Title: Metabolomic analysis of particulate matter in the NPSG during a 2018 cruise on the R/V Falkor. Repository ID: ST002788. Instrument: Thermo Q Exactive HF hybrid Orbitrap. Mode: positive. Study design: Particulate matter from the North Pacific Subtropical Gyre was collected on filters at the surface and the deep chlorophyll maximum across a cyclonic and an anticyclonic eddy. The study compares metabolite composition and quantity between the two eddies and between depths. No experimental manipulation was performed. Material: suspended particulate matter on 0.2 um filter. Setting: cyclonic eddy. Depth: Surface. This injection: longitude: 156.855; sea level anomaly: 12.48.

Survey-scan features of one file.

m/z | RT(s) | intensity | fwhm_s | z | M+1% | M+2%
168.123 | 129 | 5.0e5 | 22 | - | - | -
130.086 | 129 | 4.2e5 | 472 | - | - | -
151.097 | 130 | 1.2e6 | 22 | 1 | 7 | -
124.041 | 134 | 8.8e5 | 60 | 1 | 7 | -
181.031 | 135 | 3.5e5 | 28 | - | - | -
312.041 | 140 | 1.4e6 | 325 | 1 | 4 | -
260.113 | 145 | 3.0e5 | 22 | - | - | -
97.077 | 150 | 3.4e5 | 37 | - | - | -
233.915 | 178 | 4.3e5 | 52 | - | - | -
252.109 | 178 | 3.8e5 | 17 | - | - | -
235.913 | 180 | 3.8e5 | 54 | - | - | -
121.040 | 184 | 3.8e5 | 21 | - | - | -
171.084 | 190 | 3.1e6 | 16 | 1 | 9 | -
153.074 | 190 | 2.4e6 | 16 | 1 | 8 | -
124.040 | 193 | 1.1e6 | 19 | - | - | -
150.113 | 193 | 9.9e5 | 20 | 1 | 8 | -
214.065 | 197 | 7.1e5 | 26 | 1 | 10 | -
273.089 | 211 | 6.7e5 | 18 | 1 | 13 | -
268.104 | 214 | 2.6e6 | 19 | 1 | 11 | -
87.092 | 228 | 5.4e6 | 4 | - | - | -
101.071 | 228 | 1.3e6 | 4 | - | - | -
111.092 | 228 | 1.1e6 | 4 | - | - | -
98.072 | 228 | 6.6e5 | 4 | - | - | -
102.067 | 228 | 6.4e5 | 6 | - | - | -
75.056 | 228 | 5.5e5 | 4 | - | - | -
129.102 | 228 | 5.2e5 | 4 | - | - | -
113.108 | 228 | 4.4e5 | 4 | - | - | -
127.087 | 228 | 4.2e5 | 4 | - | - | -
89.072 | 228 | 3.4e5 | 4 | - | - | -
115.087 | 228 | 3.3e5 | 5 | - | - | -
126.066 | 228 | 3.3e5 | 29 | - | - | -
136.062 | 229 | 7.7e6 | 17 | - | - | -
139.053 | 229 | 5.9e5 | 16 | - | - | -
138.056 | 231 | 4.4e7 | 17 | 1 | 5 | -
388.036 | 231 | 7.9e5 | 16 | 1 | 8 | -
137.059 | 231 | 7.0e5 | 17 | - | - | -
137.065 | 231 | 4.3e5 | 15 | - | - | -
196.083 | 244 | 4.9e5 | 19 | - | - | -
181.102 | 245 | 6.5e5 | 18 | - | - | -
139.112 | 254 | 3.1e5 | 480 | - | - | -
181.122 | 259 | 3.1e5 | 481 | - | - | -
166.086 | 260 | 4.7e5 | 27 | - | - | -
120.081 | 260 | 3.4e5 | 20 | - | - | -
154.053 | 264 | 9.6e5 | 15 | - | - | -
87.092 | 265 | 4.3e5 | 4 | - | - | -
174.022 | 271 | 7.0e5 | 14 | - | - | -
116.107 | 279 | 3.8e5 | 210 | - | - | -
92.037 | 283 | 7.3e5 | 466 | - | - | -
137.046 | 288 | 1.4e6 | 18 | 1 | 6 | -
112.051 | 289 | 1.5e6 | 21 | 1 | 5 | -
144.102 | 300 | 4.5e6 | 19 | 1 | 7 | -
132.102 | 307 | 8.3e6 | 20 | 1 | 6 | -
206.139 | 307 | 6.7e5 | 25 | - | - | -
76.076 | 311 | 2.5e7 | 20 | 1 | 4 | -
151.144 | 311 | 4.2e5 | 14 | - | - | -
130.159 | 313 | 7.3e5 | 21 | - | - | -
401.125 | 313 | 5.1e5 | 14 | - | - | -
292.014 | 313 | 3.5e5 | 480 | - | - | -
157.097 | 314 | 9.5e5 | 21 | 1 | 8 | -
162.113 | 318 | 1.0e6 | 26 | 1 | 9 | -
127.073 | 321 | 2.2e6 | 17 | 1 | 3 | -
117.049 | 324 | 1.2e7 | 16 | 1 | 2 | 2
112.051 | 324 | 2.5e6 | 16 | 1 | 4 | -
90.092 | 325 | 9.4e6 | 15 | 1 | 4 | -
233.089 | 325 | 4.7e5 | 12 | - | - | -
72.081 | 326 | 7.5e5 | 15 | - | - | -
182.067 | 328 | 3.7e5 | 23 | - | - | -
181.011 | 331 | 5.1e7 | 20 | 1 | 3 | -
179.005 | 331 | 1.1e6 | 19 | - | - | -
180.008 | 332 | 9.2e5 | 20 | - | - | -
83.061 | 333 | 3.3e6 | 549 | 1 | 5 | -
235.913 | 334 | 4.2e5 | 221 | - | - | -
334.186 | 335 | 6.0e5 | 471 | - | - | -
204.123 | 335 | 5.6e5 | 35 | - | - | -
336.202 | 338 | 6.1e5 | 432 | 1 | 19 | -
353.936 | 338 | 1.3e6 | 232 | - | - | -
378.212 | 338 | 4.1e5 | 263 | - | - | -
322.186 | 338 | 3.8e5 | 430 | - | - | -
292.175 | 338 | 3.6e5 | 444 | - | - | -
392.228 | 338 | 3.1e5 | 418 | - | - | -
380.228 | 339 | 4.5e5 | 419 | - | - | -
248.149 | 339 | 3.5e5 | 465 | - | - | -
355.934 | 340 | 6.0e5 | 231 | - | - | -
123.100 | 340 | 5.7e5 | 269 | - | - | -
133.099 | 340 | 4.7e5 | 21 | - | - | -
318.191 | 340 | 4.7e5 | 457 | - | - | -
60.045 | 343 | 1.3e6 | 510 | - | - | -
141.066 | 343 | 7.9e5 | 19 | - | - | -
233.915 | 343 | 4.3e5 | 226 | - | - | -
118.086 | 344 | 2.1e8 | 20 | 1 | 6 | -
124.100 | 344 | 3.3e7 | 20 | - | - | -
123.097 | 344 | 8.4e5 | 19 | - | - | -
120.091 | 347 | 9.1e5 | 19 | 1 | 8 | -
123.103 | 347 | 3.4e5 | 20 | - | - | -
119.084 | 349 | 7.7e5 | 20 | - | - | -
290.160 | 349 | 4.1e5 | 472 | - | - | -
278.160 | 349 | 4.1e5 | 468 | - | - | -
125.096 | 350 | 3.3e5 | 481 | - | - | -
153.077 | 357 | 1.1e6 | 24 | 1 | 7 | -
97.065 | 362 | 1.2e6 | 154 | - | - | -
87.092 | 364 | 6.0e5 | 4 | - | - | -
87.092 | 368 | 2.3e6 | 4 | - | - | -
76.076 | 368 | 9.5e5 | 4 | - | - | -
111.092 | 368 | 7.9e5 | 4 | - | - | -
101.071 | 368 | 5.1e5 | 4 | - | - | -
113.108 | 368 | 3.9e5 | 4 | - | - | -
103.087 | 368 | 3.1e5 | 7 | - | - | -
160.097 | 370 | 2.0e6 | 21 | - | - | -
138.055 | 379 | 1.5e7 | 20 | 1 | 7 | -
176.128 | 381 | 3.3e5 | 24 | - | - | -
186.113 | 385 | 3.9e5 | 32 | - | - | -
112.051 | 389 | 3.2e5 | 21 | - | - | -
185.092 | 393 | 8.8e5 | 20 | - | - | -
175.108 | 393 | 7.6e5 | 24 | 1 | 9 | -
170.118 | 398 | 9.7e5 | 21 | 1 | 11 | -
209.084 | 398 | 8.8e5 | 17 | 1 | 10 | -
158.081 | 398 | 3.6e5 | 25 | - | - | -
174.039 | 400 | 1.9e6 | 17 | 1 | 6 | -
152.057 | 403 | 2.3e7 | 16 | 1 | 5 | 1
155.054 | 403 | 7.3e6 | 16 | 1 | 5 | -
168.066 | 403 | 8.0e5 | 206 | - | - | -
177.036 | 403 | 6.0e5 | 17 | - | - | -
162.113 | 404 | 1.2e7 | 16 | 1 | 8 | 1
171.113 | 404 | 1.1e6 | 487 | 1 | 10 | -
153.054 | 404 | 4.9e5 | 22 | - | - | -
236.149 | 407 | 2.3e6 | 20 | 1 | 9 | -
146.118 | 407 | 7.6e5 | 17 | 1 | 9 | -
148.097 | 410 | 4.1e6 | 19 | 1 | 7 | -
180.102 | 412 | 1.9e6 | 18 | 1 | 10 | -
173.092 | 414 | 7.0e5 | 18 | - | - | -
121.032 | 415 | 2.6e7 | 15 | 1 | 5 | 5
165.058 | 415 | 5.2e6 | 17 | 1 | 4 | 5
62.061 | 417 | 5.6e6 | 474 | - | - | -
147.047 | 418 | 3.1e6 | 16 | 1 | 6 | 5
160.097 | 419 | 5.9e6 | 17 | 1 | 8 | -
166.086 | 419 | 5.6e5 | 19 | - | - | -
180.044 | 420 | 4.4e5 | 125 | - | - | -
144.982 | 423 | 3.7e6 | 234 | 1 | 5 | 44
80.132 | 423 | 3.6e5 | 17 | - | - | -
122.081 | 424 | 2.2e6 | 14 | 1 | 5 | -
139.018 | 424 | 2.0e6 | 128 | - | - | -
104.071 | 424 | 1.2e6 | 243 | - | - | -
126.137 | 424 | 8.7e5 | 17 | - | - | -
181.031 | 424 | 7.8e5 | 88 | - | - | -
160.133 | 431 | 1.5e6 | 18 | - | - | -
155.082 | 437 | 1.1e7 | 15 | - | - | -
156.085 | 439 | 8.0e5 | 15 | - | - | -
158.118 | 448 | 4.1e5 | 20 | - | - | -
70.066 | 448 | 3.2e5 | 19 | - | - | -
116.071 | 449 | 2.3e6 | 16 | 1 | 6 | -
176.128 | 449 | 7.7e5 | 15 | 1 | 8 | -
207.069 | 449 | 4.7e5 | 15 | - | - | -
123.115 | 450 | 3.6e6 | 16 | 1 | 5 | -
225.983 | 450 | 1.7e6 | 32 | 1 | 12 | 109
122.108 | 450 | 8.3e5 | 16 | - | - | -
166.046 | 450 | 4.4e5 | 117 | - | - | -
77.110 | 452 | 3.6e5 | 16 | - | - | -
186.954 | 456 | 3.9e5 | 32 | - | - | -
184.956 | 456 | 3.6e5 | 32 | - | - | -
165.071 | 459 | 3.2e5 | 112 | - | - | -
123.041 | 460 | 1.2e7 | 133 | 1 | 13 | 15
97.992 | 460 | 8.9e5 | 130 | - | - | -
144.102 | 461 | 3.1e6 | 16 | 1 | 7 | -
152.071 | 461 | 2.1e6 | 187 | - | - | -
166.065 | 464 | 1.5e6 | 136 | - | - | -
106.087 | 464 | 3.7e5 | 22 | - | - | -
82.014 | 467 | 4.4e5 | 122 | - | - | -
164.067 | 469 | 1.0e7 | 138 | 1 | 11 | -
141.051 | 469 | 1.8e6 | 118 | 1 | 13 | 15
124.044 | 469 | 5.3e5 | 122 | - | - | -
161.063 | 469 | 3.2e5 | 19 | - | - | -
143.082 | 473 | 2.1e6 | 16 | 1 | 7 | -
250.988 | 474 | 1.0e7 | 488 | 1 | 2 | -
166.086 | 474 | 9.2e5 | 16 | 1 | 10 | -
265.004 | 474 | 9.0e5 | 488 | - | - | -
268.014 | 474 | 7.3e5 | 383 | - | - | -
132.102 | 477 | 3.8e7 | 17 | 1 | 6 | -
160.097 | 478 | 1.3e6 | 21 | 1 | 7 | -
135.047 | 494 | 5.1e7 | 16 | 1 | 5 | 5
162.113 | 494 | 5.3e6 | 22 | 1 | 8 | -
136.047 | 494 | 3.7e5 | 15 | - | - | -
179.074 | 495 | 4.9e6 | 20 | 1 | 8 | 4
193.089 | 495 | 1.6e6 | 10 | 1 | 8 | 5
131.070 | 495 | 4.7e5 | 11 | - | - | -
160.133 | 495 | 3.1e5 | 18 | - | - | -
146.118 | 498 | 4.0e6 | 20 | 1 | 8 | -
755.020 | 498 | 3.3e5 | 45 | - | - | -
129.066 | 499 | 3.2e6 | 16 | 1 | 6 | -
757.017 | 504 | 4.5e5 | 45 | - | - | -
759.014 | 504 | 3.8e5 | 40 | - | - | -
237.153 | 517 | 3.4e5 | 14 | - | - | -
236.149 | 519 | 3.2e6 | 15 | - | - | -
246.097 | 519 | 4.3e5 | 18 | - | - | -
212.095 | 521 | 2.1e6 | 173 | - | - | -
101.108 | 524 | 7.8e5 | 10 | 1 | 8 | -
149.063 | 531 | 5.5e5 | 12 | - | - | -
148.106 | 532 | 3.4e6 | 19 | 1 | 10 | -
165.133 | 532 | 6.5e5 | 20 | 1 | 11 | -
74.097 | 541 | 1.8e7 | 7 | 1 | 5 | -
176.128 | 541 | 1.5e6 | 15 | 1 | 9 | -
116.119 | 548 | 4.5e5 | 10 | - | - | -
195.069 | 548 | 3.0e5 | 12 | - | - | -
503.051 | 551 | 6.0e5 | 44 | - | - | -
495.063 | 551 | 4.3e5 | 48 | - | - | -
338.050 | 553 | 3.5e6 | 57 | - | - | -
658.067 | 553 | 5.1e5 | 43 | - | - | -
713.066 | 553 | 1.7e7 | 56 | - | - | -
711.070 | 553 | 1.4e7 | 57 | - | - | -
715.064 | 553 | 1.3e7 | 57 | - | - | -
717.061 | 553 | 7.1e6 | 57 | - | - | -
709.073 | 553 | 6.7e6 | 57 | - | - | -
252.144 | 553 | 5.0e6 | 10 | 1 | 10 | 1
719.058 | 553 | 2.9e6 | 57 | 1 | 7 | -
393.050 | 553 | 1.0e6 | 56 | - | - | -
87.092 | 553 | 9.2e5 | 4 | - | - | -
118.087 | 553 | 9.0e5 | 14 | - | - | -
132.102 | 553 | 8.2e5 | 4 | - | - | -
872.076 | 553 | 4.7e5 | 30 | - | - | -
124.087 | 553 | 3.7e5 | 12 | - | - | -
111.092 | 553 | 3.6e5 | 4 | - | - | -
186.160 | 553 | 3.5e5 | 7 | - | - | -
269.125 | 553 | 3.4e5 | 7 | - | - | -
104.107 | 554 | 3.5e7 | 5 | 1 | 6 | -
873.075 | 554 | 5.6e5 | 30 | - | - | -
875.072 | 554 | 4.9e5 | 22 | - | - | -
662.061 | 554 | 4.0e5 | 45 | - | - | -
721.055 | 556 | 9.8e5 | 57 | 1 | 7 | -
556.054 | 556 | 6.3e5 | 36 | - | - | -
714.065 | 557 | 2.5e6 | 36 | - | - | -
712.068 | 557 | 2.2e6 | 36 | - | - | -
553.059 | 557 | 1.9e6 | 36 | - | - | -
177.044 | 557 | 1.8e6 | 56 | - | - | -
554.057 | 557 | 1.7e6 | 35 | - | - | -
551.062 | 557 | 1.5e6 | 35 | - | - | -
555.056 | 557 | 1.0e6 | 36 | - | - | -
718.059 | 557 | 6.2e5 | 48 | - | - | -
450.048 | 557 | 5.5e5 | 49 | - | - | -
101.108 | 557 | 5.0e5 | 5 | - | - | -
876.071 | 557 | 3.6e5 | 30 | - | - | -
608.059 | 557 | 3.4e5 | 32 | - | - | -
417.555 | 557 | 3.3e5 | 38 | - | - | -
871.078 | 557 | 3.2e5 | 27 | - | - | -
446.054 | 558 | 2.5e6 | 53 | 1 | 17 | 60
121.068 | 558 | 1.8e6 | 5 | - | - | -
550.063 | 558 | 8.3e5 | 36 | - | - | -
442.060 | 558 | 7.7e5 | 53 | - | - | -
395.048 | 558 | 5.0e5 | 55 | - | - | -
339.048 | 558 | 5.0e5 | 44 | - | - | -
418.553 | 558 | 4.3e5 | 38 | - | - | -
201.123 | 558 | 4.0e5 | 5 | - | - | -
342.044 | 559 | 1.1e6 | 58 | - | - | -
552.060 | 560 | 2.2e6 | 36 | - | - | -
444.057 | 560 | 2.0e6 | 53 | 1 | 25 | -
179.041 | 560 | 1.7e6 | 56 | - | - | -
336.053 | 560 | 1.6e6 | 57 | - | - | -
499.057 | 560 | 1.6e6 | 44 | - | - | -
137.063 | 560 | 1.0e6 | 5 | 1 | 8 | -
710.071 | 560 | 1.0e6 | 40 | - | - | -
391.053 | 560 | 9.4e5 | 57 | - | - | -
285.047 | 560 | 9.4e5 | 55 | - | - | -
605.063 | 560 | 6.9e5 | 36 | - | - | -
607.060 | 560 | 6.6e5 | 35 | - | - | -
287.044 | 560 | 6.1e5 | 53 | - | - | -
874.074 | 560 | 4.8e5 | 31 | - | - | -
127.087 | 560 | 3.8e5 | 5 | - | - | -
389.056 | 560 | 3.8e5 | 57 | - | - | -
73.077 | 560 | 3.7e5 | 5 | - | - | -
164.128 | 560 | 3.4e5 | 4 | - | - | -
420.550 | 560 | 3.3e5 | 34 | - | - | -
130.098 | 560 | 3.3e5 | 7 | - | - | -
340.047 | 561 | 2.9e6 | 58 | - | - | -
707.076 | 561 | 1.6e6 | 57 | - | - | -
716.062 | 561 | 1.5e6 | 38 | - | - | -
501.054 | 561 | 1.3e6 | 45 | - | - | -
115.087 | 561 | 1.1e6 | 5 | - | - | -
103.087 | 561 | 9.4e5 | 5 | - | - | -
181.038 | 561 | 6.4e5 | 54 | - | - | -
606.062 | 561 | 5.3e5 | 35 | - | - | -
419.552 | 561 | 5.0e5 | 35 | - | - | -
60.058 | 562 | 3.9e5 | 4 | - | - | -
60.064 | 563 | 1.3e6 | 7 | - | - | -
283.050 | 563 | 6.1e5 | 50 | - | - | -
170.994 | 563 | 5.7e5 | 66 | - | - | -
117.114 | 563 | 3.1e5 | 4 | - | - | -
497.060 | 564 | 1.3e6 | 44 | - | - | -
660.064 | 564 | 5.5e5 | 49 | - | - | -
609.057 | 565 | 3.8e5 | 38 | - | - | -
194.010 | 567 | 4.1e6 | 73 | 1 | 11 | -
117.055 | 567 | 4.0e5 | 13 | 1 | 8 | -
205.986 | 568 | 5.3e5 | 66 | - | - | -
198.004 | 569 | 8.0e5 | 69 | - | - | -
117.055 | 572 | 4.1e5 | 11 | - | - | -
179.074 | 573 | 4.3e6 | 23 | 1 | 8 | 5
207.984 | 573 | 5.9e5 | 72 | 1 | 12 | 40
152.983 | 574 | 1.4e6 | 74 | 1 | 12 | 78
245.113 | 574 | 8.6e5 | 20 | - | - | -
196.007 | 575 | 3.4e6 | 72 | - | - | -
200.008 | 575 | 8.7e5 | 58 | 1 | 7 | -
166.957 | 575 | 4.6e5 | 63 | - | - | -
172.991 | 575 | 4.6e5 | 64 | - | - | -
183.984 | 575 | 3.2e5 | 70 | 1 | 12 | 40
115.958 | 577 | 4.2e5 | 24 | - | - | -
164.960 | 577 | 4.1e5 | 71 | 1 | 17 | -
156.984 | 577 | 1.8e6 | 28 | 1 | 4 | 33
258.110 | 577 | 1.3e6 | 13 | - | - | -
289.929 | 577 | 8.4e5 | 19 | - | - | -
269.105 | 577 | 8.2e5 | 16 | 1 | 12 | -
209.987 | 577 | 5.3e5 | 64 | - | - | -
291.926 | 577 | 5.3e5 | 17 | 1 | 23 | 21
287.932 | 577 | 5.1e5 | 19 | 1 | 30 | -
211.984 | 577 | 3.7e5 | 28 | - | - | -
198.011 | 578 | 2.6e6 | 62 | 1 | 6 | -
176.092 | 578 | 5.9e5 | 13 | - | - | -
200.043 | 580 | 3.6e5 | 35 | - | - | -
182.033 | 581 | 9.3e6 | 20 | 1 | 10 | 45
132.077 | 581 | 5.8e5 | 17 | - | - | -
186.028 | 581 | 4.2e5 | 17 | - | - | -
257.990 | 581 | 4.2e5 | 7 | 1 | 21 | 88
141.006 | 582 | 2.9e6 | 16 | 1 | 4 | 45
198.997 | 582 | 7.8e5 | 7 | 1 | 22 | 57
159.017 | 582 | 7.6e5 | 18 | 1 | 15 | 52
240.023 | 582 | 6.0e5 | 13 | 1 | 21 | 56
93.074 | 582 | 5.7e5 | 11 | - | - | -
214.975 | 582 | 3.9e5 | 7 | - | - | -
142.007 | 582 | 3.1e5 | 20 | - | - | -
193.053 | 583 | 5.6e6 | 13 | 1 | 7 | 5
94.546 | 583 | 3.9e5 | 50 | - | - | -
190.107 | 583 | 3.4e5 | 15 | - | - | -
111.069 | 583 | 3.1e5 | 15 | - | - | -
199.042 | 585 | 8.2e5 | 196 | - | - | -
157.074 | 585 | 8.0e5 | 16 | - | - | -
225.021 | 585 | 7.6e5 | 193 | 1 | 26 | 31
239.021 | 585 | 6.5e5 | 182 | - | - | -
313.000 | 585 | 5.8e5 | 195 | - | - | -
124.041 | 586 | 3.7e6 | 199 | 1 | 7 | -
269.011 | 586 | 3.5e5 | 195 | 1 | 30 | 29
123.041 | 587 | 3.0e7 | 199 | 1 | 4 | 15
181.031 | 587 | 4.2e6 | 195 | - | - | -
183.029 | 587 | 1.2e6 | 195 | - | - | -
126.022 | 587 | 3.4e5 | 17 | - | - | -
82.014 | 589 | 1.2e6 | 198 | - | - | -
94.546 | 589 | 3.5e5 | 17 | - | - | -
164.067 | 589 | 2.4e7 | 199 | 1 | 3 | 15
139.018 | 589 | 5.0e6 | 200 | - | - | -
197.009 | 589 | 1.3e6 | 196 | - | - | -
155.982 | 589 | 4.7e5 | 196 | - | - | -
303.119 | 589 | 4.1e5 | 18 | 1 | 15 | -
275.071 | 589 | 3.8e5 | 13 | - | - | -
87.092 | 591 | 1.5e6 | 4 | - | - | -
101.071 | 591 | 7.2e5 | 4 | - | - | -
111.092 | 591 | 4.0e5 | 4 | - | - | -
209.048 | 592 | 2.2e6 | 20 | 1 | 8 | 6
130.050 | 596 | 5.8e6 | 17 | 1 | 6 | -
165.067 | 596 | 2.6e6 | 199 | - | - | -
139.095 | 596 | 3.1e5 | 377 | - | - | -
62.061 | 598 | 7.3e6 | 70 | - | - | -
147.076 | 599 | 9.7e6 | 17 | 1 | 5 | 1
84.045 | 599 | 1.4e6 | 16 | - | - | -
286.113 | 599 | 3.3e5 | 16 | - | - | -
97.065 | 601 | 8.1e5 | 558 | - | - | -
152.071 | 601 | 7.9e5 | 404 | - | - | -
171.113 | 601 | 5.4e5 | 204 | - | - | -
372.190 | 605 | 6.6e5 | 14 | - | - | -
333.129 | 607 | 1.4e6 | 13 | 1 | 13 | -
94.547 | 607 | 3.1e5 | 24 | - | - | -
166.046 | 608 | 8.3e5 | 200 | - | - | -
312.041 | 608 | 7.8e5 | 65 | - | - | -
121.101 | 608 | 3.4e5 | 514 | - | - | -
90.055 | 611 | 3.9e5 | 16 | - | - | -
104.071 | 615 | 1.0e6 | 33 | 1 | 5 | -
353.056 | 640 | 5.7e5 | 31 | - | - | -
180.044 | 647 | 1.0e6 | 201 | 1 | 7 | -
130.050 | 650 | 6.7e5 | 17 | 1 | 6 | -
84.045 | 650 | 5.4e5 | 15 | - | - | -
148.060 | 651 | 3.1e6 | 14 | 1 | 6 | -
138.091 | 660 | 3.8e6 | 407 | - | - | -
367.094 | 660 | 1.6e6 | 76 | 1 | 5 | -
309.041 | 660 | 4.8e5 | 112 | - | - | -
168.066 | 660 | 3.9e5 | 431 | - | - | -
137.096 | 660 | 3.5e5 | 517 | - | - | -
124.076 | 660 | 3.1e5 | 406 | - | - | -
202.180 | 660 | 3.0e5 | 272 | - | - | -
134.045 | 666 | 3.6e5 | 20 | - | - | -
141.051 | 670 | 4.4e6 | 200 | 1 | 13 | -
143.049 | 677 | 6.6e5 | 200 | - | - | -
87.092 | 714 | 6.2e5 | 3 | - | - | -
62.061 | 724 | 5.6e6 | 91 | 1 | 3 | -
182.078 | 738 | 3.3e5 | 200 | - | - | -
312.041 | 745 | 7.0e5 | 84 | - | - | -
111.081 | 745 | 6.0e5 | 596 | - | - | -
109.102 | 746 | 3.6e5 | 602 | - | - | -
111.092 | 754 | 5.2e5 | 4 | - | - | -
87.092 | 754 | 3.7e5 | 4 | - | - | -
97.077 | 754 | 3.5e5 | 5 | - | - | -
100.025 | 758 | 6.3e5 | 198 | - | - | -
87.092 | 763 | 1.1e6 | 4 | - | - | -
101.071 | 763 | 6.8e5 | 4 | - | - | -
122.007 | 763 | 5.7e5 | 195 | 1 | 15 | 15
97.992 | 771 | 2.4e6 | 200 | - | - | -
115.076 | 771 | 3.2e5 | 534 | - | - | -
